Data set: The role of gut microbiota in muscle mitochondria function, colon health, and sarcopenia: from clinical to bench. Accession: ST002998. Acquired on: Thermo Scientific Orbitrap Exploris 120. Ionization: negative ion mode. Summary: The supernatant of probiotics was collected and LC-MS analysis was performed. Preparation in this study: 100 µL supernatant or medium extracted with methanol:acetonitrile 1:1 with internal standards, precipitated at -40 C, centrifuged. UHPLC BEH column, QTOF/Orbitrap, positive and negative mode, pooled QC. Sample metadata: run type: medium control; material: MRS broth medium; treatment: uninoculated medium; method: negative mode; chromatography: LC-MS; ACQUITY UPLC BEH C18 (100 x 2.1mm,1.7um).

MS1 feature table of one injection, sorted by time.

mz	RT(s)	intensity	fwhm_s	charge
287.1	248	1.2e5	4	-
471.2	248	8.6e4	9	-
830.9	248	6.2e4	5	-
833.4	248	5.7e4	3	-
912.4	248	4.6e4	5	-
1063.5	248	4.5e4	3	-
379.1	249	1.4e6	3	1
327.1	249	7.4e5	3	1
426.6	249	7.4e5	3	-
475.2	249	6.1e5	3	-
444.2	249	6.0e5	3	1
336.1	249	4.0e5	4	-
458.6	249	3.6e5	3	-
502.2	249	3.0e5	3	-
427.1	249	2.5e5	3	-
344.0	249	2.4e5	3	-
216.0	249	1.9e5	3	-
441.2	249	1.8e5	4	-
373.2	249	1.8e5	3	-
281.2	249	1.3e5	6	-
622.3	249	1.3e5	3	-
842.9	249	1.3e5	3	1
854.1	249	1.2e5	3	-
967.9	249	1.1e5	6	1
706.3	249	1.1e5	6	-
603.3	249	1.1e5	5	-
727.3	249	1.1e5	3	-
889.4	249	1.1e5	3	-
465.2	249	9.3e4	5	-
968.4	249	9.3e4	6	-
867.5	249	7.9e4	4	-
566.8	249	7.3e4	3	-
761.3	249	7.2e4	3	-
790.9	249	6.6e4	7	-
441.7	249	6.4e4	3	-
791.4	249	6.2e4	4	-
502.7	249	4.8e4	3	-
227.1	249	4.1e4	9	-
171.0	250	8.7e5	4	-
458.1	250	8.6e5	3	1
